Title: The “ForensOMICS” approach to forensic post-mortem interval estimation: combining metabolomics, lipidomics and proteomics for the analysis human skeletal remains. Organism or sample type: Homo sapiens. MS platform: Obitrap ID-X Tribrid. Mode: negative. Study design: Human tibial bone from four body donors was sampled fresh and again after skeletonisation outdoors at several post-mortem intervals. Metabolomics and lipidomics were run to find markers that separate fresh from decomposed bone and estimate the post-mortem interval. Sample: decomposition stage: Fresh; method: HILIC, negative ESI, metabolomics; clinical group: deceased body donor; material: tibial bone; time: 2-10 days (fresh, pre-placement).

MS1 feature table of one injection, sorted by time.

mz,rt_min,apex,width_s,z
856.563,7.90,3.3e4,5,-
925.584,7.90,3.0e4,5,1
735.575,7.92,1.0e5,5,1
964.711,7.93,5.6e4,21,-
500.850,7.93,3.7e4,32,-
510.879,7.93,1.0e5,31,-
906.630,7.93,6.5e4,5,1
640.434,7.93,3.1e4,5,1
623.450,7.94,1.5e5,11,-
656.882,7.94,6.9e4,43,-
640.836,7.94,5.1e4,13,-
531.439,7.94,4.8e4,6,1
803.625,7.94,4.1e4,11,1
909.628,7.95,4.9e4,7,1
1124.726,7.96,5.0e4,5,1
989.725,7.97,1.5e5,14,1
718.852,7.97,4.9e4,24,-
436.875,7.98,5.9e4,14,-
858.578,7.99,4.4e4,6,-
815.625,8.00,1.0e5,6,1
572.850,8.00,5.2e4,45,-
855.655,8.00,4.0e4,7,1
464.876,8.00,3.9e4,30,-
637.321,8.00,3.1e4,17,-
963.708,8.01,8.7e4,19,-
586.495,8.02,1.6e5,5,1
412.121,8.02,8.5e4,20,-
1176.757,8.02,5.9e4,5,1
709.361,8.02,5.5e4,40,-
625.449,8.02,5.0e4,6,-
859.579,8.02,3.6e4,15,-
739.535,8.02,3.4e4,4,-
532.864,8.02,3.3e4,9,-
468.895,8.02,3.2e4,27,-
613.421,8.02,3.1e4,5,-
921.701,8.03,9.0e4,11,1
597.426,8.03,8.5e4,5,1
613.513,8.03,6.5e4,6,1
650.501,8.03,5.4e4,5,1
597.500,8.03,3.3e4,5,-
890.635,8.04,7.5e4,5,1
624.451,8.04,7.1e4,10,-
471.382,8.04,6.4e4,5,1
678.532,8.04,5.8e4,4,-
618.444,8.04,5.4e4,4,-
538.517,8.04,4.7e4,4,-
747.426,8.04,4.7e4,20,-
620.442,8.04,4.6e4,5,1
674.510,8.04,3.1e4,5,-
1151.745,8.04,3.1e4,3,-
696.505,8.05,6.0e4,5,1
1114.019,8.05,5.6e4,4,1
695.501,8.05,5.2e4,5,-
599.326,8.05,3.4e4,12,-
750.541,8.06,1.6e5,5,1
571.495,8.06,1.1e5,5,1
735.575,8.06,8.8e4,5,-
598.513,8.06,5.4e4,4,-
891.677,8.06,4.2e4,6,1
808.624,8.06,3.2e4,12,-
1150.741,8.07,5.3e4,4,-
654.565,8.07,3.7e4,6,1
377.242,8.07,3.5e4,17,-
863.622,8.07,3.1e4,20,1
947.714,8.08,1.4e5,17,1
628.549,8.08,7.1e4,5,1
919.596,8.08,3.2e4,16,-
700.525,8.09,1.5e5,5,1
974.733,8.09,1.1e5,16,-
769.513,8.09,3.1e4,3,-
761.590,8.11,1.2e5,5,1
649.370,8.11,5.4e4,33,-
937.691,8.11,3.0e4,27,-
374.905,8.12,9.8e4,48,-
439.281,8.12,7.5e4,19,-
484.328,8.12,4.8e4,17,-
797.397,8.12,3.8e4,21,-
730.327,8.12,3.8e4,16,1
740.601,8.12,3.2e4,4,-
749.590,8.13,7.2e4,6,1
370.242,8.13,4.4e4,19,-
706.596,8.13,3.3e4,9,-
845.414,8.13,3.3e4,17,1
611.542,8.14,4.1e4,14,-
755.350,8.14,3.6e4,18,1
1165.255,8.15,7.9e4,5,1
517.297,8.15,6.9e4,19,-
991.649,8.15,4.4e4,7,1
432.863,8.15,3.3e4,6,-
482.331,8.16,1.2e5,36,-
1163.256,8.16,5.9e4,4,1
721.409,8.16,5.3e4,16,-
576.861,8.16,4.5e4,15,-
644.848,8.16,4.1e4,28,-
773.375,8.16,3.9e4,18,-
430.926,8.16,3.2e4,31,-
664.510,8.17,1.6e5,5,1
635.534,8.17,8.3e4,5,1
504.862,8.17,6.6e4,31,-
844.412,8.17,5.4e4,13,-
630.444,8.17,4.8e4,4,-
1190.274,8.17,3.9e4,4,1
690.531,8.17,3.6e4,6,-
878.552,8.17,3.3e4,18,-
534.282,8.17,3.0e4,15,-
791.624,8.18,4.2e4,3,-
920.597,8.18,3.5e4,11,-
632.442,8.18,3.4e4,4,-
588.895,8.19,1.3e5,47,1
442.892,8.19,1.1e5,31,-
626.533,8.19,7.1e4,6,1
722.405,8.19,5.2e4,18,-
605.334,8.19,5.2e4,9,-
512.876,8.19,4.3e4,31,-
616.505,8.19,3.7e4,4,-
376.902,8.19,3.7e4,33,-
560.347,8.20,1.2e5,33,-
582.878,8.20,1.2e5,47,-
441.278,8.20,3.6e4,25,-
568.837,8.20,3.3e4,29,-
962.675,8.21,8.7e4,6,1
600.510,8.21,5.7e4,11,-
466.300,8.21,4.3e4,19,-
601.513,8.22,9.8e4,5,-
610.538,8.22,8.8e4,15,-
698.500,8.22,5.5e4,5,1
931.720,8.22,4.4e4,7,1
1014.706,8.24,1.4e5,6,1
483.326,8.24,1.3e5,37,-
720.407,8.24,9.6e4,33,-
874.574,8.24,7.6e4,5,1
772.373,8.24,6.9e4,17,-
877.550,8.24,5.6e4,8,-
650.366,8.24,5.6e4,23,-
411.268,8.24,4.9e4,19,-
815.636,8.24,4.7e4,6,-
1082.693,8.24,4.1e4,5,1
677.331,8.24,3.8e4,5,-
942.561,8.24,3.6e4,4,1
710.362,8.24,3.5e4,11,-
652.509,8.24,3.5e4,5,-
886.459,8.24,3.2e4,16,-
530.368,8.25,1.5e5,67,-
957.735,8.25,9.2e4,5,1
726.541,8.25,3.7e4,6,1
488.321,8.25,3.7e4,65,-
1033.601,8.25,8.8e4,5,1
622.539,8.25,6.5e4,6,1
631.344,8.25,4.5e4,57,-
752.409,8.25,3.3e4,16,-
651.497,8.25,3.2e4,4,-
737.590,8.26,1.5e5,5,1
749.590,8.26,1.1e5,5,1
798.423,8.26,6.7e4,16,-
887.597,8.26,5.6e4,6,-
545.313,8.26,5.5e4,59,1
861.666,8.26,3.1e4,6,-
988.691,8.28,1.0e5,6,1
1007.586,8.29,1.6e5,5,1
861.583,8.29,1.0e5,5,1
933.581,8.29,8.6e4,5,1
1075.574,8.29,7.7e4,6,1
997.558,8.29,4.5e4,4,-
1069.556,8.29,4.3e4,5,1
793.597,8.30,1.6e5,5,1
775.606,8.30,1.5e5,6,1
743.600,8.30,9.4e4,5,1
831.595,8.30,8.0e4,5,-
1001.569,8.30,5.2e4,6,1
900.589,8.30,5.2e4,7,1
1143.562,8.30,4.7e4,5,1
598.539,8.30,4.3e4,5,-
1196.783,8.30,4.3e4,5,1
972.717,8.30,3.4e4,22,-
769.447,8.30,3.0e4,28,-
809.612,8.31,1.5e5,5,1
735.575,8.31,6.8e4,6,1
929.570,8.31,6.2e4,4,1
589.445,8.31,3.5e4,5,-
617.352,8.33,1.2e5,43,1
1049.587,8.33,7.4e4,5,1
491.399,8.33,4.5e4,22,-
1189.572,8.33,4.3e4,5,1
969.633,8.33,4.2e4,6,1
899.581,8.33,3.7e4,5,-
985.612,8.34,1.3e5,5,1
1127.604,8.34,1.2e5,5,1
1053.599,8.34,8.6e4,5,1
907.620,8.34,8.0e4,5,1
1121.587,8.34,6.8e4,5,1
1195.591,8.34,6.4e4,5,1
644.379,8.34,5.9e4,30,1
535.383,8.34,5.2e4,21,-
981.600,8.35,1.1e5,6,1
858.613,8.35,5.6e4,5,-
592.528,8.35,3.6e4,5,-
844.631,8.35,3.3e4,21,-
979.655,8.36,7.0e4,6,1
531.370,8.36,6.0e4,33,-
1117.574,8.36,5.0e4,6,1
727.387,8.36,4.7e4,38,-
790.403,8.36,4.1e4,13,1
1051.589,8.36,4.1e4,6,-
740.602,8.36,3.9e4,5,-
677.489,8.36,3.6e4,6,1
583.213,8.36,3.5e4,14,-
1185.562,8.36,3.2e4,10,-
688.389,8.37,1.4e5,36,1
686.426,8.37,9.7e4,49,-
887.599,8.37,8.2e4,7,1
833.654,8.37,6.6e4,15,1
477.341,8.37,3.9e4,83,-
726.475,8.37,3.8e4,4,-
881.604,8.37,3.7e4,4,1
960.601,8.37,3.4e4,7,-
611.381,8.37,3.0e4,28,-
488.291,8.37,3.0e4,19,-
1033.601,8.38,1.4e5,6,1
819.611,8.38,1.3e5,6,1
769.615,8.38,1.0e5,5,1
715.573,8.38,4.8e4,4,-
520.390,8.38,3.0e4,76,-
959.597,8.40,6.3e4,6,-
1101.588,8.40,6.3e4,5,1
955.585,8.40,6.2e4,7,1
1169.575,8.40,5.3e4,6,1
1095.571,8.40,4.5e4,5,1
737.590,8.41,1.1e5,5,1
655.494,8.41,6.8e4,6,1
822.612,8.41,5.7e4,17,-
767.604,8.41,5.3e4,6,1
1027.584,8.41,4.7e4,7,1
881.668,8.41,4.4e4,10,1
1023.572,8.42,3.6e4,7,-
377.299,8.42,3.4e4,50,-
588.510,8.44,7.0e4,5,1
744.551,8.44,6.2e4,4,1
799.586,8.44,4.0e4,4,-
809.612,8.45,1.3e5,6,1
831.595,8.45,9.9e4,4,-
658.485,8.45,4.3e4,5,-
899.580,8.45,4.2e4,4,-
676.392,8.45,3.5e4,38,-
741.589,8.45,3.4e4,4,-
783.574,8.45,3.3e4,12,-
558.500,8.45,3.0e4,5,-
857.609,8.46,1.4e5,6,1
568.528,8.46,1.1e5,5,1
759.574,8.46,6.8e4,6,1
825.594,8.46,3.4e4,7,1
627.473,8.48,8.5e4,9,1
682.511,8.48,7.5e4,10,-
925.595,8.49,4.9e4,5,-
637.321,8.49,3.3e4,32,-
773.376,8.49,3.2e4,31,-
757.557,8.50,4.4e4,7,-
803.586,8.50,3.2e4,14,-
813.607,8.50,3.0e4,4,-
681.508,8.51,1.6e5,11,-
733.551,8.51,1.1e5,13,1
1034.730,8.51,1.0e5,5,1
643.374,8.51,9.2e4,36,-
572.850,8.51,6.4e4,9,-
874.611,8.51,4.7e4,19,1
811.567,8.52,7.0e4,11,-
1002.704,8.52,3.7e4,5,-
739.534,8.52,3.5e4,7,-
584.515,8.53,5.0e4,5,1
832.658,8.54,1.2e5,10,-
680.508,8.54,7.4e4,5,-
656.490,8.54,4.6e4,4,-
375.255,8.54,3.7e4,5,-
588.895,8.55,1.1e5,32,-
839.621,8.55,9.5e4,13,1
650.865,8.55,7.5e4,31,-
504.862,8.55,7.1e4,31,-
372.899,8.55,5.0e4,34,-
741.564,8.55,4.8e4,10,1
421.278,8.55,3.7e4,47,-
790.592,8.55,3.5e4,7,-
1003.704,8.55,3.5e4,18,-
724.870,8.55,3.3e4,27,-
464.876,8.55,3.2e4,31,-
676.516,8.56,6.1e4,5,1
396.889,8.56,4.8e4,34,-
722.522,8.56,4.6e4,5,-
1008.717,8.56,4.4e4,5,-
777.494,8.56,3.9e4,8,-
662.502,8.56,3.1e4,3,-
390.890,8.56,3.1e4,32,-
614.831,8.56,3.0e4,6,-
644.459,8.57,5.5e4,5,1
1166.050,8.57,5.1e4,4,1
623.516,8.57,5.1e4,4,-
687.429,8.57,4.9e4,25,-
606.294,8.57,3.2e4,5,-
663.517,8.58,1.0e5,5,1
564.533,8.58,1.0e5,5,1
1176.078,8.58,6.0e4,3,1
654.565,8.58,5.9e4,3,-
656.882,8.58,5.7e4,15,-
706.528,8.58,4.1e4,6,-
705.548,8.58,3.8e4,9,-
668.498,8.58,3.6e4,5,-
786.839,8.58,3.5e4,5,-
718.563,8.58,3.4e4,5,-
506.859,8.58,3.2e4,10,-
1044.696,8.58,3.1e4,8,-
572.341,8.58,3.0e4,41,-
941.613,8.58,3.0e4,5,-
707.525,8.59,1.6e5,5,1
852.653,8.59,1.3e5,6,1
746.513,8.59,4.1e4,4,-
776.606,8.59,3.8e4,6,-
939.705,8.61,8.8e4,17,1
925.658,8.61,8.2e4,7,1
812.570,8.61,3.7e4,11,-
943.671,8.62,7.8e4,6,1
993.644,8.62,3.9e4,9,1
826.638,8.63,1.3e5,6,1
901.615,8.63,4.1e4,5,-
746.590,8.63,3.3e4,10,-
849.666,8.64,9.3e4,5,1
783.632,8.64,4.4e4,4,-
1115.604,8.64,3.3e4,5,1
897.699,8.64,3.2e4,5,1
979.629,8.64,1.3e5,5,1
992.743,8.64,1.0e5,22,-
704.544,8.64,8.1e4,10,-
1047.617,8.64,6.6e4,5,1
1168.743,8.64,5.4e4,4,1
816.608,8.64,4.6e4,5,-
781.567,8.64,3.6e4,32,-
834.630,8.64,3.0e4,5,-
750.531,8.66,9.4e4,5,1
730.557,8.66,4.4e4,3,1
855.608,8.66,4.2e4,6,1
675.565,8.66,3.9e4,5,-
446.261,8.66,3.5e4,36,-
981.717,8.66,3.1e4,10,-
865.638,8.66,1.4e5,6,1
963.706,8.66,6.3e4,18,1
752.409,8.66,4.9e4,8,1
875.606,8.66,4.8e4,11,-
931.616,8.66,3.9e4,9,-
601.376,8.66,3.9e4,36,-
941.707,8.66,3.2e4,17,-
726.384,8.67,8.7e4,59,-
776.548,8.67,4.4e4,6,-
777.621,8.67,3.0e4,10,1
953.614,8.68,9.1e4,6,-
606.322,8.68,5.0e4,34,-
697.407,8.68,4.1e4,36,-
891.652,8.68,3.9e4,6,-
869.672,8.69,1.1e5,5,-
1021.602,8.69,5.5e4,4,1
969.698,8.69,3.6e4,16,-
668.464,8.70,5.4e4,4,-
674.393,8.70,3.2e4,35,-
1142.729,8.70,3.2e4,5,-
705.576,8.71,7.1e4,9,1
695.482,8.71,3.3e4,4,-
870.675,8.72,4.6e4,8,-
512.876,8.72,3.3e4,31,-
991.740,8.73,1.5e5,19,-
673.391,8.73,7.1e4,34,-
841.471,8.73,4.6e4,13,1
873.666,8.73,4.3e4,8,-
886.459,8.73,3.8e4,22,1
491.400,8.73,3.3e4,9,-
792.608,8.74,1.4e5,6,1
762.454,8.74,7.8e4,19,-
568.836,8.74,3.7e4,21,-
913.650,8.74,3.2e4,4,-
959.751,8.74,3.0e4,26,-
833.562,8.74,3.0e4,18,-
796.594,8.75,8.7e4,22,-
961.690,8.75,3.6e4,26,-
968.737,8.75,3.0e4,19,-
947.713,8.76,8.5e4,27,1
993.752,8.77,7.6e4,18,-
919.596,8.77,5.8e4,22,-
767.578,8.77,5.0e4,24,-
646.853,8.78,5.0e4,31,-
799.426,8.78,3.9e4,55,1
990.725,8.78,3.8e4,15,-
739.535,8.78,3.5e4,11,-
534.282,8.78,3.1e4,16,-
840.469,8.79,6.2e4,22,-
1043.733,8.79,6.2e4,7,1
878.552,8.79,4.1e4,30,-
444.889,8.79,3.9e4,32,-
614.526,8.80,9.4e4,5,-
987.705,8.80,5.6e4,21,-
702.541,8.80,3.6e4,6,-
500.850,8.80,3.6e4,21,-
698.583,8.81,1.5e5,5,1
725.603,8.81,5.0e4,6,-
776.599,8.81,3.2e4,6,-
995.713,8.82,3.6e4,20,-
